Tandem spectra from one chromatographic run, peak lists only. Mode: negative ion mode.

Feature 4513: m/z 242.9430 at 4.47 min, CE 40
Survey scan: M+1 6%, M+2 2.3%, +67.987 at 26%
(174.9553) 10000; (146.9602) 8408; (118.9649) 1768; (220.0693) 1586; (220.0432) 935; (116.9277) 703; (227.2737) 519; (146.9238) 466

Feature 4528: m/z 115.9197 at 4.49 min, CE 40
(115.9196) 10000; (99.9246) 9927

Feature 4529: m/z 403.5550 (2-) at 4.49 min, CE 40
(267.2325) 10000; (221.6036) 5044; (78.9578) 4028; (564.2293) 1593; (152.9946) 1396; (727.1316) 1316; (111.0795) 1233; (60.0260) 1201; (138.6544) 1187; (161.7487) 1187

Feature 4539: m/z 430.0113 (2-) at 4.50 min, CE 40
(218.3466) 10000; (218.3195) 9458; (78.9577) 6084; (303.4549) 2654; (680.1537) 2595; (357.1449) 2264; (423.0713) 2069; (243.7845) 1935; (70.0879) 1847; (81.6732) 1683

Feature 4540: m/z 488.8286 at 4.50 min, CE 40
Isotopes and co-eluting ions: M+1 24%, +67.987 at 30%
(352.8506) 10000; (224.8470) 9897; (143.1661) 5522; (103.0670) 4861

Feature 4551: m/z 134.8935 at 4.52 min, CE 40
(134.8934) 10000; (99.9244) 537; (75.0073) 309; (87.0075) 91; (74.0785) 68

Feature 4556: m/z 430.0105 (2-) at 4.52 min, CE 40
(78.9577) 10000; (221.3333) 6479; (221.3063) 5073; (87.6019) 2856; (217.7220) 2588; (168.0059) 2566; (144.5443) 2551; (164.8647) 2305; (98.0117) 2263; (105.4557) 2258; (77.1643) 2151

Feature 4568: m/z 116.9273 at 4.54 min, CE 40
(116.9276) 10000; (99.9245) 1628; (100.9248) 176

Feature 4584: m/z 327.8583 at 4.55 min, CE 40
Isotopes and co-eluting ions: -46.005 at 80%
(221.6172) 10000; (281.8533) 7812; (56.0151) 4810; (148.6196) 4084; (151.7653) 3760; (53.3563) 3667; (181.2608) 3628; (245.5844) 3594; (289.3345) 3560

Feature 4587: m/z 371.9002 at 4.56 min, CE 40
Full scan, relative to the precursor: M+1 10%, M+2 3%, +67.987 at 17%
(220.1796) 10000; (235.9260) 8667; (220.1528) 7236; (103.9190) 3225; (144.9240) 2534; (55.0578) 2369; (163.0144) 2166

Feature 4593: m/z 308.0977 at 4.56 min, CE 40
(218.8270) 10000; (261.8913) 6621; (243.8800) 5078; (103.9191) 4685; (87.0075) 3835; (87.9241) 3054; (193.8604) 2294; (183.9132) 2231; (181.8965) 2015; (195.8741) 1514; (175.8500) 1494; (105.9343) 1406; (177.8627) 1302; (113.1231) 1071

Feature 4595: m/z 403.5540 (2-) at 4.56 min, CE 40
(267.2327) 10000; (78.9579) 4004; (224.8450) 3066; (134.0465) 2068; (261.8919) 1776; (219.0347) 1711; (766.6074) 1672; (624.0504) 1558; (190.9686) 1434; (701.7766) 1434; (78.3148) 1404; (276.7117) 1361; (224.8689) 1335; (103.2445) 1287; (64.8253) 1191; (140.7372) 1150

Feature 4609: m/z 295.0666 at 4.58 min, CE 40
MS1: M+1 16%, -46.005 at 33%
(282.8286) 10000; (158.9768) 9961; (130.9828) 7266; (81.9673) 5415; (170.8428) 5156

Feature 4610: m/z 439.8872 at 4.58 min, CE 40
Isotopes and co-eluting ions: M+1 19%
(221.1231) 10000; (144.1811) 2649; (58.8888) 2384; (401.9857) 2373; (426.4854) 2247; (71.9785) 2073; (119.0235) 2015

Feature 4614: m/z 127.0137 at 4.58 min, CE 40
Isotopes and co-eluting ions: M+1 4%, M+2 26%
(127.0135) 10000; (86.0235) 1254; (99.0074) 688; (85.0279) 509; (112.0149) 486; (52.0256) 414; (86.9630) 381

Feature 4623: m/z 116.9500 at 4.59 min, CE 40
(99.9245) 10000; (100.9246) 981; (116.9514) 735; (116.9484) 675; (73.0281) 341

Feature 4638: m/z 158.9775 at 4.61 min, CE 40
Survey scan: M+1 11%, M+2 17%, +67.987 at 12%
(130.9823) 10000; (102.9875) 3887; (86.9924) 1282; (114.9873) 817; (127.8690) 696; (70.9975) 681; (158.9769) 658; (97.0643) 570; (131.9832) 396

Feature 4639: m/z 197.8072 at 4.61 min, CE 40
(162.8380) 10000; (197.8072) 8066; (160.8410) 3928; (103.9188) 3340; (122.8930) 1704; (123.9005) 923; (141.9115) 783; (169.9064) 682; (142.9453) 479; (114.9502) 456; (87.9240) 453; (98.9551) 331

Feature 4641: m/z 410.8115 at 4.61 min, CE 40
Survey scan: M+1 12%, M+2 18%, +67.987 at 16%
(219.1180) 10000; (219.1444) 2996; (136.9076) 1663; (92.9187) 1578; (87.0400) 1525; (69.8772) 1426

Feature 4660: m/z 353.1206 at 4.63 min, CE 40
(102.9474) 10000; (146.9373) 7749; (190.9277) 3518; (218.8678) 3047; (221.0786) 2512; (174.8776) 2391; (87.9240) 2040; (130.8872) 2026; (103.9189) 1542; (236.8778) 1527; (262.8579) 1499; (118.9422) 1487; (74.9525) 1479; (353.1213) 1461; (178.0724) 1458; (280.8683) 1299; (239.9016) 902; (183.9118) 755; (257.9140) 552; (204.0507) 540; (58.9578) 535; (56.0021) 518

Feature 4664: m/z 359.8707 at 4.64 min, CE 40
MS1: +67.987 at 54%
(221.6123) 10000; (331.7659) 2595; (157.6404) 2322; (87.9890) 2231; (70.3342) 2164

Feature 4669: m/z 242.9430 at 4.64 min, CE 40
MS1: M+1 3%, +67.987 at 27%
(174.9551) 10000; (146.9600) 7549; (219.9951) 1819; (118.9648) 1663; (116.9272) 672; (59.0062) 319; (183.8402) 317

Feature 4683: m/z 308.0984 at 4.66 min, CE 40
(218.8308) 10000; (261.8907) 9224; (103.9188) 7529; (243.8794) 5884; (218.8046) 3452; (183.9123) 3315; (87.0073) 3220; (249.8101) 3191; (181.8965) 2610; (87.9239) 2576; (239.9026) 2423; (193.8610) 2241; (263.8638) 1741; (289.8857) 1614; (235.0608) 1477; (187.8443) 1436

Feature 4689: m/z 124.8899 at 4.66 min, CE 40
(124.8914) 10000; (69.0332) 2522; (97.0284) 2018

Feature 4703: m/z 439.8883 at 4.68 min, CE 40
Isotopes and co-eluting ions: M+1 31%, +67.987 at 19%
(219.9231) 10000; (235.9263) 3745; (306.2687) 2303; (213.2021) 2133; (367.1937) 2090; (331.1367) 2073; (432.7448) 1879; (117.9355) 1627

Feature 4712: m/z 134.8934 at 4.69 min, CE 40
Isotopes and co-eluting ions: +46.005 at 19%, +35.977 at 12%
(134.8935) 10000; (99.9244) 440

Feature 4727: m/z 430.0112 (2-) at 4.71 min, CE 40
(221.4288) 10000; (78.9578) 8325; (643.5928) 3650; (272.7090) 2878; (261.4862) 2808; (139.2296) 2742; (802.1783) 2737; (257.6254) 2661; (493.3394) 2646; (85.5075) 2500; (235.8706) 2317

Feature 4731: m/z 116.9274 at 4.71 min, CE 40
(116.9276) 10000; (99.9246) 1757; (100.9246) 147; (73.0282) 69

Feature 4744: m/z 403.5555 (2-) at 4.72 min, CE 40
(267.2326) 10000; (220.0816) 7246; (78.9579) 3328; (152.9950) 1796; (268.2343) 1545; (411.9904) 1534; (287.4059) 1372; (306.1859) 1332; (114.2812) 1213; (120.4483) 1205; (75.9477) 1171; (96.9678) 1129

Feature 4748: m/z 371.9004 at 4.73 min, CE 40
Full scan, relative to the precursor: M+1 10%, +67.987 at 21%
(220.1570) 10000; (235.9254) 7773; (220.1829) 3914; (103.9192) 3511; (238.9519) 2561; (87.9242) 2369; (335.7455) 2164

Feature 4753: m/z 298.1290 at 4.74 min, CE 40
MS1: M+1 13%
(129.0550) 10000; (103.9190) 7446; (298.1309) 5283; (280.1189) 5117; (179.9361) 3955; (192.1392) 3691; (185.9204) 3206; (55.9494) 3105; (94.0822) 3015

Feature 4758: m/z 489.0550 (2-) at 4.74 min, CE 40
(218.8183) 10000; (218.8447) 5942; (78.9577) 4380; (146.9374) 3069; (926.2708) 2661; (632.8027) 2148; (68.9277) 2090; (425.7647) 2076; (135.3998) 1777; (111.0189) 1731; (107.6433) 1703; (75.3115) 1643

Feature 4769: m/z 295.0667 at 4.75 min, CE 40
(158.9774) 10000; (282.8323) 7573; (130.9823) 7021; (224.8514) 6709; (164.9267) 4463; (67.8824) 3198

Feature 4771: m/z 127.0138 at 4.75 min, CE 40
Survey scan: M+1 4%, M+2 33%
(127.0135) 10000; (86.0235) 1071; (100.0388) 533; (99.0076) 384; (67.0949) 338; (112.0154) 334

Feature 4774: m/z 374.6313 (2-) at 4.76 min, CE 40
(128.0341) 10000; (365.6234) 5771; (146.0448) 2537; (356.6201) 2147; (96.0193) 1683; (303.4642) 1350; (65.4601) 1318; (130.9827) 1301; (95.2031) 1102; (63.0274) 1074; (71.7203) 1035; (73.2587) 989

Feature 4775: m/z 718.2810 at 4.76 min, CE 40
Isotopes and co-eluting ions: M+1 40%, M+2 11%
(128.0340) 10000; (621.2531) 8960; (146.0449) 2705; (621.3625) 1219; (403.1531) 875; (253.9352) 825; (201.8174) 777

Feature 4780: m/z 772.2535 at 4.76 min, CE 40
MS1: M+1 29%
(224.8409) 10000; (754.2374) 9097; (168.0267) 8257; (128.0341) 6421; (165.1622) 4482

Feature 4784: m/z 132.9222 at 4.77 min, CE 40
(115.9194) 10000; (132.9221) 1168; (116.9196) 948; (107.0352) 580; (100.9324) 555; (75.0075) 398

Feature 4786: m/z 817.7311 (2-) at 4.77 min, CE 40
(817.7267) 10000; (767.7218) 9932; (140.0103) 4885; (768.2216) 3704; (657.6946) 3594; (220.6126) 2095; (182.0217) 1823; (668.1746) 1744; (242.0431) 1682; (636.6865) 1187; (658.1967) 1158; (383.1182) 1097; (113.0230) 1086; (221.0655) 1049; (808.7300) 1035; (708.7148) 1019; (992.2911) 966; (506.1238) 919; (161.0447) 897; (1031.3270) 861; (627.6829) 778; (545.1747) 679

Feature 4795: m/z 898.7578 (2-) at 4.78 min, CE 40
(898.7548) 10000; (848.7452) 9062; (140.0109) 3997; (849.2468) 3735; (738.7190) 3054; (221.6619) 2483; (182.0220) 1697; (992.3033) 1637; (717.7208) 1307; (221.0665) 1296; (889.7326) 1110; (668.1873) 945; (383.1212) 933; (242.0450) 880; (506.1311) 827; (739.2159) 786; (914.8111) 758; (569.3678) 737; (839.7392) 729; (815.8055) 710; (389.1183) 616; (134.0468) 569

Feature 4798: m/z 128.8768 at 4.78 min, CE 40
(85.0284) 10000; (61.9872) 8813; (99.9247) 5527; (128.8769) 4104; (84.9837) 3696; (68.9970) 2773; (113.9248) 2549; (104.8936) 1827

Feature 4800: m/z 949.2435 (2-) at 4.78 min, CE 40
(927.2452) 10000; (927.7432) 5391; (236.0323) 2117; (140.0105) 2008; (898.7588) 1398; (877.2344) 1094; (928.2468) 865; (224.8430) 776; (927.4348) 729; (182.0218) 683; (918.2293) 645; (848.7578) 628; (918.7529) 574; (899.2521) 500; (242.0423) 486; (1790.1653) 453; (303.4547) 444; (835.3857) 443; (509.1541) 441; (794.1160) 427; (228.3289) 407; (259.0425) 399

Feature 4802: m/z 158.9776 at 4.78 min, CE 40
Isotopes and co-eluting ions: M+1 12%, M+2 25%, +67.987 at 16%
(130.9824) 10000; (102.9875) 3970; (86.9926) 1138; (131.9837) 511; (158.9775) 511; (68.9946) 446; (70.9975) 426; (97.0645) 417; (114.9874) 408

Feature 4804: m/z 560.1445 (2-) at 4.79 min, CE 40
(560.1448) 10000; (78.9578) 7217; (158.9243) 3162; (402.9938) 1505; (111.0187) 1026; (96.9686) 1018; (272.9574) 925; (717.2939) 711; (384.9821) 681; (221.1506) 561; (128.0340) 546; (551.1396) 471; (371.1560) 466; (176.9346) 443; (323.0278) 425; (532.2248) 420; (305.0183) 409; (88.0388) 344; (282.1101) 336; (174.9788) 246; (129.0657) 234

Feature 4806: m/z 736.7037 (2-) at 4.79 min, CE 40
(686.6960) 10000; (736.7028) 9702; (576.6663) 7529; (140.0107) 6685; (687.2000) 3005; (182.0221) 2849; (242.0433) 2585; (668.1843) 2156; (221.1352) 2086; (555.6641) 1995; (221.0662) 1708; (113.0231) 1443; (677.6933) 1375; (869.2762) 1342; (221.1085) 1294; (506.1284) 1252; (577.1695) 1188; (383.1195) 1154; (686.8256) 1057; (1154.3438) 1023; (545.1772) 830; (161.0449) 789

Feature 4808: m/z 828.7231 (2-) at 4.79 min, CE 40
(718.6894) 10000; (768.6992) 4749; (828.7174) 4688; (719.1926) 4136; (140.0106) 3113; (769.1998) 2063; (303.4550) 1545; (819.7208) 1335; (182.0219) 1245; (221.0666) 1223; (694.3041) 1046; (348.0474) 1003; (242.0437) 920; (668.6799) 918; (268.0594) 897; (956.9850) 880; (119.0233) 677

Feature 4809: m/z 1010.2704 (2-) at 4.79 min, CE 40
(1010.2684) 10000; (140.0107) 5527; (1001.2655) 3376; (1001.7670) 2034; (960.2535) 1748; (242.0429) 1669; (182.0217) 1278; (960.7435) 1069; (992.2588) 665; (1478.4406) 652; (303.4542) 457; (1002.2659) 443; (707.2300) 426; (951.7431) 413; (992.7659) 402; (961.2462) 396; (1479.4834) 338; (221.0671) 297; (959.7949) 295; (1218.6056) 294; (268.0573) 282; (161.0435) 273

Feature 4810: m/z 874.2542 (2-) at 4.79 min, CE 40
(824.2448) 10000; (874.2532) 8760; (217.7535) 4021; (824.7477) 2847; (217.7806) 2764; (236.0326) 2454; (714.2125) 2437; (764.2136) 1429; (355.0923) 1396; (295.0695) 1077; (781.2371) 1054; (278.0455) 861; (140.0105) 744; (221.0659) 722; (253.0608) 709; (1031.3429) 698; (714.7204) 622; (498.8574) 536; (154.9717) 524; (132.1758) 515; (422.8593) 484; (152.0119) 473

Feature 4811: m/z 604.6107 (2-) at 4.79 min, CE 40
(604.6097) 10000; (134.0453) 7256; (128.0340) 3235; (111.0185) 2886; (211.0010) 2252; (96.9679) 2036; (224.8623) 1859; (224.8395) 1855; (217.7332) 1775; (217.7818) 1652; (570.9576) 1598; (1018.5715) 1526; (97.2625) 1486; (172.5271) 1439; (272.5985) 1329; (165.2095) 1324; (218.3875) 1268; (102.7126) 1251; (599.0192) 1201

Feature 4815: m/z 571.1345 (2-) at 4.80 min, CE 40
(571.1322) 10000; (134.0460) 5127; (111.0189) 1650; (158.9244) 1282; (96.9685) 1229; (150.0411) 1226; (402.9964) 1114; (211.0008) 1029; (303.4368) 882; (272.9556) 873; (694.5906) 716; (192.9898) 581; (739.2753) 561; (170.1012) 506; (107.0356) 451

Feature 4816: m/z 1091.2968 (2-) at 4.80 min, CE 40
(1091.2935) 10000; (1082.2850) 3645; (1082.7937) 2026; (1041.2864) 1578; (217.8195) 1383; (182.0212) 1191; (242.0411) 1160; (217.8467) 1129; (1073.2827) 844; (1041.7960) 511; (268.0580) 497; (383.1191) 485; (1640.5322) 434; (221.0655) 421; (1083.3040) 420; (1032.7806) 377; (1074.2821) 323; (881.2514) 311; (1073.7655) 283; (1031.2986) 259; (161.0440) 249; (851.2408) 246

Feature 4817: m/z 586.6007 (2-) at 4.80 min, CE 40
(303.4533) 10000; (564.6044) 9874; (586.5998) 9262; (150.0408) 9016; (111.0183) 8689; (456.9140) 8393; (694.2776) 5515; (230.8559) 5439; (133.0137) 5193; (816.9181) 4977; (413.9092) 4884; (308.5604) 4799; (98.7240) 4704; (81.5792) 4651; (1148.1941) 4593; (132.4843) 4262; (339.9577) 4033

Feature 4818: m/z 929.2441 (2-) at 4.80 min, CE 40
(929.2434) 10000; (140.0105) 5659; (920.2361) 2739; (879.2347) 1831; (182.0212) 1448; (242.0429) 1060; (920.7360) 1053; (220.3327) 1047; (879.7344) 1040; (911.2417) 671; (1316.3947) 652; (870.2364) 591; (383.1191) 535; (869.2573) 410; (1256.3643) 400; (221.0660) 374; (869.7428) 372; (921.2434) 370; (268.0580) 357; (545.1699) 354; (719.1976) 342; (819.2323) 271

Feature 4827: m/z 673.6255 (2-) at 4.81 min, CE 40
(134.0459) 10000; (673.6305) 5552; (616.5947) 4563; (218.0047) 4385; (111.0187) 4167; (616.0971) 2983; (211.0006) 2729; (217.9779) 2057; (96.9681) 1730; (158.9245) 1249; (305.0178) 1090; (617.0894) 788; (99.0070) 757; (328.0439) 660; (192.9897) 651; (107.0351) 645; (174.9787) 599; (624.7014) 593; (634.0875) 584; (779.6896) 583; (370.5678) 525; (298.0442) 518

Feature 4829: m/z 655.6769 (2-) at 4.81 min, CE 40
(605.6700) 10000; (140.0107) 9526; (495.6417) 8574; (99.0074) 8105; (655.6783) 5757; (303.4568) 4875; (668.1804) 3923; (496.1405) 3086; (695.4977) 2842; (606.1733) 2781; (695.3849) 2698; (182.0213) 2527; (242.0424) 2371; (383.1192) 2139; (101.0229) 1934; (465.6300) 1920; (1044.5088) 1876; (376.1025) 1841

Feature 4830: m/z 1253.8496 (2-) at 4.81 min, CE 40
(1253.8551) 10000; (1244.3387) 6709; (1244.8345) 5534; (1245.3369) 2114; (1235.3259) 1847; (242.0431) 1800; (218.8226) 1778; (182.0212) 1669; (1235.8490) 1460; (1203.3419) 1336; (1043.3083) 1261; (1203.8499) 1067; (1043.7969) 852; (1184.3276) 793; (218.7970) 740; (268.0586) 731; (383.1201) 702; (1194.3180) 602; (221.0663) 565; (1194.8367) 520; (1044.3092) 514; (1013.2963) 492

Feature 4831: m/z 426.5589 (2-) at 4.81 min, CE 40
(217.7290) 10000; (111.0187) 8433; (217.7556) 6992; (78.9579) 4072; (310.2942) 1479; (255.6513) 1191; (61.3166) 1177

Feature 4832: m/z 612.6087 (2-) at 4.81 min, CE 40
(134.0463) 10000; (612.6038) 9961; (219.8711) 6069; (111.0189) 4556; (219.8969) 2539; (96.9682) 2429; (980.9258) 1793; (411.1344) 1707; (273.0633) 1477; (242.8191) 1471

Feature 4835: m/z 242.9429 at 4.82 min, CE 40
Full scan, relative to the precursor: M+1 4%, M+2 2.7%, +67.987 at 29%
(174.9552) 10000; (146.9600) 7969; (118.9650) 2153; (164.7941) 347; (135.0059) 339

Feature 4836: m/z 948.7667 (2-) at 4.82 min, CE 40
(948.7646) 10000; (898.7573) 9258; (899.2568) 5522; (140.0106) 5181; (848.7485) 4468; (927.2455) 3679; (182.0211) 2310; (218.6149) 2155; (849.2488) 2017; (221.0655) 1478; (242.0429) 1421; (927.7436) 1223; (738.7193) 1096; (383.1176) 997; (668.1829) 942; (889.7539) 871; (939.7614) 854; (506.1295) 844; (992.2864) 840; (545.1751) 825; (869.2626) 822; (268.0592) 781

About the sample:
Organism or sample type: Edwardsiella tarda
Acquired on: Agilent 6470A
Preparation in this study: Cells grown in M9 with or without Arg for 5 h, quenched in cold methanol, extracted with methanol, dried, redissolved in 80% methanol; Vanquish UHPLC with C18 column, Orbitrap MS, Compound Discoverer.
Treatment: control (no arginine)
Medium: M9 minimal medium
Time: 5 h
Strain: ATCC 15947
Material: Bacterial cells
Project: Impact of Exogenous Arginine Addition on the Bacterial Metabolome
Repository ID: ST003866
